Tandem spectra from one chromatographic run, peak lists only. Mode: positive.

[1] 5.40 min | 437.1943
# DOMINANT
437.1887
# INTERMEDIATE
184.0743
# MINOR
123.1149, 303.1252, 113.0594, 126.0163, 339.2167, 118.0684, 125.9871, 133.1044, 149.1352, 124.9902, 201.1343, 208.0607, 385.2079, 95.0878, 161.1369, 149.0580, 162.0509, 127.0286, 243.1669, 137.0567, 303.0584, 370.3062, 361.2222, 183.0678, 265.1761

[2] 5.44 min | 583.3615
# DOMINANT
199.0210
# INTERMEDIATE
184.0726, 583.3657
# MINOR
532.3457, 200.0251, 181.0071, 126.0215, 407.3295, 104.1059, 163.0011, 580.2837, 523.2462, 145.0859, 217.0356, 547.3178, 563.2879, 264.1213, 141.0100, 408.3338, 580.2396, 581.2812, 533.3365, 265.2627, 213.1649, 544.3040, 173.1371, 278.1346, 149.1321

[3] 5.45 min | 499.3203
# DOMINANT
184.0725, 217.0338
# INTERMEDIATE
185.0758, 186.0764, 323.2877
# MINOR
126.0240, 464.2903, 323.2524, 428.3152, 227.1835, 218.0392, 215.1813, 201.1659, 173.1361, 175.1452, 322.2573, 115.0296, 189.1676, 216.0983, 242.9828, 241.1855, 339.2349, 208.0322, 202.1652, 133.0989, 163.1358, 229.1735, 197.1244

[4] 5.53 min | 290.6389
# DOMINANT
184.0761
# INTERMEDIATE
228.9803, 216.9800, 190.9621, 149.0107
# MINOR
240.1002, 104.1048, 185.0762, 264.0574, 246.9912, 181.0285, 130.9968, 167.0210, 198.9663, 112.9887, 217.9839, 124.9984, 107.0773, 254.9881, 258.0271, 165.0237, 252.0224, 181.0898, 224.0943, 252.9429, 196.9272, 162.9512, 247.9837

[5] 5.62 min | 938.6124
# DOMINANT
516.3058
# INTERMEDIATE
457.2288, 517.3079, 104.1069
# MINOR
458.2376, 184.0725, 445.2908, 518.3205, 513.2681, 462.2633, 482.3204, 480.2773, 459.2276, 504.3073, 457.1244, 445.2345, 446.2960

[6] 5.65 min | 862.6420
# DOMINANT
184.0739, 387.2859, 369.2748
# INTERMEDIATE
104.1069, 445.2309, 370.2788, 445.3018, 387.2471, 388.2854, 405.2974, 504.3006, 483.2404, 542.3236, 185.0767, 418.2946, 440.3435
# MINOR
437.1986, 518.3215, 543.3232, 604.5316, 443.2812, 476.3094, 505.3440, 337.2327, 420.3196, 516.2995, 457.2367, 371.2878

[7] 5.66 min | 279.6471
# DOMINANT
184.0723, 240.0982
# INTERMEDIATE
125.0010, 216.9771, 104.1073
# MINOR
181.0298, 228.9790, 185.0709, 241.1059, 167.0225, 149.0123, 131.0016, 112.9935, 190.9547, 154.9489, 187.1349, 136.9320, 246.9846, 180.9645, 198.9656, 162.9462, 258.0516, 150.0403, 189.0461, 198.9404, 234.9846, 218.1048, 95.0865

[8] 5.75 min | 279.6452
# DOMINANT
184.0717
# INTERMEDIATE
104.1063, 228.9803, 216.9800, 149.0135
# MINOR
190.9622, 167.0278, 240.0975, 181.0246, 125.0017, 246.9852, 258.0430, 244.0267, 112.9914, 198.9741, 273.0039, 162.9451, 131.0016, 220.1433, 185.0610, 95.0858, 254.9848, 136.9324, 224.0960, 210.9650, 165.0309, 240.0350, 180.9991

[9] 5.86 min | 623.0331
# DOMINANT
540.0054, 623.0330
# INTERMEDIATE
477.9844, 558.0082, 184.0717, 455.9846, 475.9951, 393.9676
# MINOR
413.9748, 541.0187, 331.9492, 289.9399, 415.9785, 457.9807, 291.9349, 395.9644, 540.9794, 353.9493, 351.9474, 290.9174, 287.9490, 414.9410, 165.0869, 333.9522, 329.9575, 557.9445, 434.9370, 352.9335

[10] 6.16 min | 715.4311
# DOMINANT
715.4312
# INTERMEDIATE
184.0722
# MINOR
533.3461, 657.3278, 531.3243, 185.0762, 532.3254, 655.2927, 712.3983, 341.2878, 485.2565, 530.2808, 504.3581, 658.3116, 529.3181, 656.3243, 421.2164, 258.0974, 585.3356, 530.3332, 658.3742, 186.0721, 276.0919, 148.0001, 473.2566, 534.3450, 462.3582, 531.2755

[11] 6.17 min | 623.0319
# DOMINANT
540.0057, 623.0338, 184.0735
# INTERMEDIATE
477.9893, 558.0167, 393.9720, 475.9909, 415.9716, 455.9873, 331.9554, 541.0098
# MINOR
413.9760, 351.9589, 289.9460, 457.9798, 311.9465, 291.9403, 478.9758, 559.0181, 539.8607, 333.9485, 329.9508, 395.9673, 287.9428, 371.9700, 185.0778, 477.0024, 146.9853

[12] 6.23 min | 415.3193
# DOMINANT
184.0728, 397.3040
# INTERMEDIATE
339.2674, 211.1473, 210.1389, 145.1001, 173.1006, 337.1978, 163.0143
# MINOR
183.1129, 155.0864, 413.2767, 301.1423, 171.1209, 267.1733, 200.1510, 213.1328, 125.0008, 157.0994, 339.2374, 213.1661, 302.1245, 105.0680, 339.2139, 357.2336, 185.0850, 398.3044, 340.2675

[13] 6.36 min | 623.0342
# DOMINANT
184.0727
# INTERMEDIATE
623.0307, 540.0042, 477.9843, 558.0170
# MINOR
475.9917, 455.9862, 393.9690, 541.0102, 415.9653, 413.9746, 185.0746, 331.9544, 351.9595, 289.9432, 353.9553, 444.3154, 287.9494, 291.9396, 457.9908, 290.9256, 373.9604, 539.8913, 349.9678, 165.0882, 415.9186, 333.9498, 204.9758

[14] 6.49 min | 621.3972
# DOMINANT
184.0722
# INTERMEDIATE
540.0091, 165.0906, 477.9881
# MINOR
558.0151, 393.9694, 475.9871, 455.9846, 541.0117, 415.9741, 413.9843, 205.1225, 457.9814, 351.9548, 191.1053, 289.9408, 141.0216, 329.9489, 331.9602, 445.3671, 475.9252, 287.9459, 540.9623, 478.9746, 204.9751, 166.0976, 349.9641, 185.0770

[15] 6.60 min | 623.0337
# DOMINANT
540.0048, 623.0309
# INTERMEDIATE
184.0733, 477.9875, 558.0197, 393.9718, 455.9844, 475.9936
# MINOR
541.0149, 413.9746, 331.9513, 415.9715, 351.9589, 289.9395, 329.9661, 353.9515, 287.9456, 457.9814, 478.9863, 269.9372, 602.0211, 395.9638, 290.9344, 274.9369, 125.9894, 559.0012, 291.9315, 248.9752

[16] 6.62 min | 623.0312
# DOMINANT
540.0066, 623.0308, 184.0725
# INTERMEDIATE
477.9897, 558.0178, 393.9693, 475.9933, 455.9832, 415.9758
# MINOR
413.9743, 541.0093, 331.9540, 457.9904, 289.9408, 351.9609, 478.9891, 395.9648, 456.9822, 353.9479, 539.9081, 287.9486, 539.8806, 269.9971, 311.9476, 558.9985, 329.9645, 559.0333, 125.9933

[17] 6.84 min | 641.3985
# DOMINANT
465.3682, 184.0730
# INTERMEDIATE
466.3704, 217.0321
# MINOR
199.0228, 641.3994, 185.0711, 447.3589, 467.3754, 146.9785, 465.2507, 125.0003, 216.9788, 469.3791, 639.4017, 466.2698, 333.2316

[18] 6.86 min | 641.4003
# DOMINANT
465.3694
# INTERMEDIATE
184.0722, 466.3686, 217.0312, 641.4000
# MINOR
199.0202, 467.3741, 447.3611, 185.0780, 181.0082, 163.0052, 186.0727, 466.2758

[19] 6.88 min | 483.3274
# DOMINANT
184.0755
# INTERMEDIATE
199.0252, 217.0324
# MINOR
147.1212, 483.3262, 186.0825, 347.1929, 185.0771, 95.0739, 242.9574, 162.9955, 123.1170, 125.0013, 256.9824, 130.0344, 95.0423, 177.1132

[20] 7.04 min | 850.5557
# DOMINANT
184.0733
# MINOR
782.5637, 146.9803, 185.0769, 723.4978, 599.5020, 783.5347, 724.5018, 671.4922, 669.4653, 793.4751, 186.0782

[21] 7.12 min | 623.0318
# DOMINANT
540.0059, 623.0330
# INTERMEDIATE
477.9905, 184.0742, 393.9666, 475.9967, 558.0162, 413.9763
# MINOR
455.9824, 415.9765, 331.9521, 541.0137, 351.9649, 353.9588, 352.9485, 478.9995, 457.9864, 557.9527, 287.9439, 289.9436, 349.9692, 395.9485, 311.9591, 373.9640, 331.9160, 333.9438, 269.9396, 247.9312

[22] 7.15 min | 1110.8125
# DOMINANT
782.5662
# INTERMEDIATE
783.5699, 723.4943
# MINOR
599.5023, 146.9818, 784.5755, 724.5010, 600.5037, 725.4938, 577.5173, 184.0740, 785.5830

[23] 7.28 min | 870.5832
# DOMINANT
184.0726
# INTERMEDIATE
687.5193
# MINOR
811.5052, 870.5751, 185.0746, 688.5203, 812.5156, 689.5264, 813.5162, 184.0122, 685.4754, 186.0782, 868.5649, 809.4491

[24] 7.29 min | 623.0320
# DOMINANT
540.0038, 623.0318
# INTERMEDIATE
477.9921, 393.9661, 558.0060, 475.9934, 184.0701, 455.9867, 413.9776, 331.9526, 541.0090
# MINOR
415.9745, 539.9403, 351.9602, 478.9912, 353.9586, 333.9537, 245.9412, 457.9841, 125.9902, 287.9572, 291.9250, 371.9685, 289.9364, 373.9611, 269.9299, 185.0749, 290.9210

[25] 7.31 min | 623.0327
# DOMINANT
540.0059, 623.0312
# INTERMEDIATE
477.9878, 475.9931, 393.9715, 558.0219, 184.0708, 455.9847
# MINOR
415.9706, 351.9587, 331.9567, 413.9706, 289.9457, 541.0099, 333.9516, 311.9532, 456.9998, 353.9575, 457.9864, 309.9532, 349.9678, 415.8900, 334.9426, 478.9840, 287.9493, 477.9084, 269.9416, 416.9461

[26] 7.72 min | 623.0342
# DOMINANT
540.0040, 623.0317
# INTERMEDIATE
477.9948, 558.0158, 475.9839, 184.0744, 393.9703, 455.9903, 415.9681, 413.9796
# MINOR
351.9601, 457.9811, 331.9504, 541.0054, 287.9447, 289.9450, 217.0309, 290.9209, 395.9620, 199.0140, 204.9703, 329.9512, 373.9593, 247.9345, 333.9505, 269.9261, 416.9592, 478.9628

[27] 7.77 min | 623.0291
# DOMINANT
623.0317, 540.0058
# INTERMEDIATE
477.9821, 475.9969, 184.0732, 558.0195, 455.9826, 415.9702, 217.0314
# MINOR
393.9585, 413.9690, 457.9827, 351.9621, 290.9213, 289.9406, 540.9903, 331.9571, 415.9319, 199.0236, 125.9914, 247.9332, 559.0242, 557.9446, 204.9734, 539.8447, 477.9126, 413.9235, 292.9166

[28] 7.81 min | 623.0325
# DOMINANT
623.0346, 540.0079, 477.9853
# INTERMEDIATE
558.0151, 184.0732, 475.9964, 393.9688, 217.0311, 455.9834, 351.9530, 415.9706, 413.9819, 541.0186
# MINOR
331.9553, 289.9412, 559.0164, 476.9948, 539.8943, 199.0248, 274.9291, 354.9357, 290.9316, 475.9365, 449.3898, 208.9662, 309.9429, 457.9601, 414.9805

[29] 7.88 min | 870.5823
# DOMINANT
184.0731, 687.5183
# INTERMEDIATE
811.5093, 870.5899, 688.5262
# MINOR
812.5158, 689.5330, 146.9842, 685.5041, 813.5179, 809.4943, 185.0788, 868.5519, 686.5294, 687.3657, 517.3853, 811.3766, 815.4639, 811.3458, 810.5196, 690.5267, 691.4936, 690.4946, 686.4941, 689.3992, 814.5059, 808.5693, 810.6026

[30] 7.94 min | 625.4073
# DOMINANT
622.0295, 449.3742
# INTERMEDIATE
217.0325, 623.0337, 199.0220, 540.0074, 450.3775
# MINOR
625.4048, 184.0745, 218.0344, 477.9823, 393.9753, 450.3318, 455.9847, 413.9726, 541.0035, 558.0201, 269.9281, 475.9881, 479.0093, 204.9724, 394.9740, 457.9890, 353.9350, 173.1307, 163.1475, 477.9350, 373.9928

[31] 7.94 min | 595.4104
# DOMINANT
595.4135
# MINOR
184.0711, 465.3470, 301.1148, 577.4058, 124.9904, 521.3411, 577.3534, 493.3627, 576.2682, 592.3582

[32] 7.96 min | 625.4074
# DOMINANT
622.0279
# INTERMEDIATE
623.0297, 540.0051, 449.3733, 184.0724
# MINOR
217.0314, 477.9952, 450.3770, 199.0213, 558.0278, 393.9624, 475.9970, 413.9719, 457.9867, 450.3518, 621.8984, 625.4073, 541.0013, 478.9924, 475.9685, 204.9704, 394.9652, 621.8037, 415.9453, 181.0108, 248.9771, 621.8347, 559.0313

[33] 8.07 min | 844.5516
# DOMINANT
184.0724
# INTERMEDIATE
661.4785, 659.4601, 785.4714
# MINOR
662.4781, 146.9844, 783.4642, 844.5574, 660.4680, 786.4697, 185.0739, 787.4834, 784.4579, 842.5439, 663.4790, 658.5278, 657.5081, 782.5270, 781.5192, 841.5735, 840.5275, 658.4539, 662.3524, 783.3699, 186.0775

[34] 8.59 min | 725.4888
# DOMINANT
725.4858
# INTERMEDIATE
184.0716, 542.4833, 666.4724, 146.9839
# MINOR
723.4611, 685.4288, 413.2512, 543.4738, 667.4531, 171.0593, 667.4962, 549.4380, 302.1173, 299.1014, 666.4105, 264.2701, 465.2581, 545.2307, 409.1825, 668.4305

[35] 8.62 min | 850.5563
# DOMINANT
184.0722, 146.9810
# INTERMEDIATE
782.5624, 723.4915, 599.4941
# MINOR
724.4949, 783.5745, 665.5146, 577.5229, 666.5072, 783.5289, 789.4977, 671.5310, 848.5632, 185.0791, 667.4933, 600.5015, 664.5037, 164.9926, 723.4158, 795.5236, 601.5125, 784.5741, 663.4877, 790.5468, 809.5764, 665.4208, 722.5264

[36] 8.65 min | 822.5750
# DOMINANT
184.0725
# INTERMEDIATE
146.9812, 643.4652, 641.5073, 639.4973
# MINOR
765.5056, 637.4813, 767.4641, 763.4825, 642.4992, 640.4968, 822.5756, 185.0754, 761.4732, 621.4874, 766.4969, 764.5026, 644.4584, 762.5709, 125.0002, 808.5660, 638.4776, 652.5818, 776.5961, 638.5901, 617.5490, 625.4945, 639.5769

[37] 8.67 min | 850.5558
# DOMINANT
184.0728
# INTERMEDIATE
146.9814, 782.5610, 723.4963, 599.5035, 665.5216
# MINOR
783.5821, 723.4455, 724.5074, 185.0725, 789.4798, 848.5843, 782.4903, 666.5304, 790.5054, 577.5167, 666.5001, 600.5130, 600.4814, 723.3954, 724.4615, 725.5055, 791.4924, 671.4677, 578.5386, 671.4988, 725.5474, 796.5717

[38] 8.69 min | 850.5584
# DOMINANT
184.0731, 146.9806
# INTERMEDIATE
782.5655, 599.4975, 665.5107
# MINOR
723.4815, 783.5681, 577.5204, 789.4954, 784.5826, 666.5116, 724.4965, 667.4810, 794.6010, 185.0751, 600.4998, 848.5920, 146.9525, 790.5468, 601.4890, 164.9952, 222.0184, 724.4258, 599.3903, 467.2564, 835.6492, 668.5109, 663.4921

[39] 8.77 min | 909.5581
# DOMINANT
283.0162
# INTERMEDIATE
305.9828, 284.0231
# MINOR
184.0762, 649.5224, 286.9899, 146.9819, 341.3052, 628.5350, 627.5161, 599.4627, 783.5707, 226.9571, 782.5790, 593.4707, 629.5508, 717.4621, 723.5273, 651.5305, 907.5397, 301.0316, 600.5104, 625.5190, 778.5928, 203.0514, 776.5156, 650.5247, 835.6642

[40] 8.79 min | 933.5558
# DOMINANT
286.9881
# INTERMEDIATE
146.9822, 796.5826, 797.5816, 737.5156, 931.5126, 305.9798
# MINOR
184.0763, 613.4928, 591.5273, 797.5311, 737.4530, 808.5277, 808.6141, 810.5899, 577.5267, 268.9791, 750.5444, 287.9975, 800.4912, 799.5878, 736.5327, 770.5089, 738.5207, 749.5297, 809.5708, 782.5764, 739.5474

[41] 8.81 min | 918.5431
# DOMINANT
469.3625
# INTERMEDIATE
470.3648, 146.9789, 782.5706
# MINOR
599.5035, 723.4841, 783.5900, 783.5560, 184.0738, 471.3611, 784.5629, 470.2731, 796.5770, 226.9500, 784.6578, 185.0830, 655.5578, 724.4966, 724.4055, 782.4478, 600.4919, 863.5378, 783.4448, 725.5496, 669.4897, 835.6742

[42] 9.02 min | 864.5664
# DOMINANT
146.9813, 796.5821, 184.0741
# INTERMEDIATE
737.5086, 797.5622, 613.5191, 594.3576, 798.5952, 226.9551
# MINOR
591.5519, 614.5156, 738.5139, 808.5646, 615.5191, 796.4976, 739.4958, 752.5022, 603.5360, 798.5485, 437.1839, 605.5474, 796.4180, 615.4679, 749.5192, 680.6448, 679.5577, 803.5574, 414.2733

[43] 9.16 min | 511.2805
# DOMINANT
142.9372
# INTERMEDIATE
283.2537
# MINOR
256.2621, 257.2644, 160.9475, 102.0930, 469.2861, 184.0728, 225.1465

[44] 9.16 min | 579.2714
# DOMINANT
164.9194
# INTERMEDIATE
142.9380
# MINOR
577.4418, 166.9204, 158.9682, 142.8971, 511.2712, 165.9144, 218.9281, 123.1189

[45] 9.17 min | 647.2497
# DOMINANT
164.9210, 232.9059
# INTERMEDIATE
142.9396
# MINOR
369.3258, 165.9262, 645.4916, 128.9540, 216.9239, 160.9551, 511.2778, 166.9170, 160.9325, 370.3593, 325.1957, 235.1024, 511.3829

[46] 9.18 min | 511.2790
# DOMINANT
142.9384
# INTERMEDIATE
256.2578
# MINOR
283.2499, 142.9056, 184.0626, 102.0636, 147.1161, 109.0992, 287.1758, 228.2244, 264.9988, 274.2705

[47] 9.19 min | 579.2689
# DOMINANT
164.9191
# INTERMEDIATE
142.9369
# MINOR
577.4365, 166.9145, 144.9383, 576.4324, 510.2848

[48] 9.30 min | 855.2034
# DOMINANT
855.2067
# MINOR
184.0710, 146.9807, 669.4889, 783.5838, 356.0698, 357.0744, 232.9095, 299.0598, 725.5085, 613.4989, 355.0753, 226.9542, 853.5714, 793.4752, 794.4988, 738.5369, 784.5626, 232.8821, 666.4526, 783.5303, 158.9660, 796.5817, 301.0660, 223.0638, 600.4909, 724.4666, 670.4940

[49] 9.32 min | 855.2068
# DOMINANT
855.2097
# MINOR
146.9799, 669.4888, 184.0728, 300.0575, 226.9468, 361.0272, 359.0236, 299.0665, 783.5518, 670.4916, 357.0667, 793.4521, 794.4723, 355.0595, 223.0615, 356.0764, 671.4940, 724.4984, 600.4988, 232.9064, 725.5118, 164.9101, 673.4929, 430.9005, 852.5917, 852.5409, 200.9506

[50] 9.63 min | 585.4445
# DOMINANT
585.4478
# MINOR
226.9491, 107.9650, 158.9620, 333.1610, 582.3633, 244.9670, 529.3383, 252.8735, 242.8477

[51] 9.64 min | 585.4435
# DOMINANT
585.4422
# MINOR
529.3994, 200.9483, 158.9659, 529.3615, 184.8902, 244.9729, 226.9429, 247.0632, 123.0799, 175.0328, 362.1645, 253.0706, 558.0033, 566.4689

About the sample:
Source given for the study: animalia
Instrument: maXis
Preparation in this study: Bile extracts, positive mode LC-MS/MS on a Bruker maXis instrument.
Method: positive mode LC-MS/MS, maXis
Material: bile
Title: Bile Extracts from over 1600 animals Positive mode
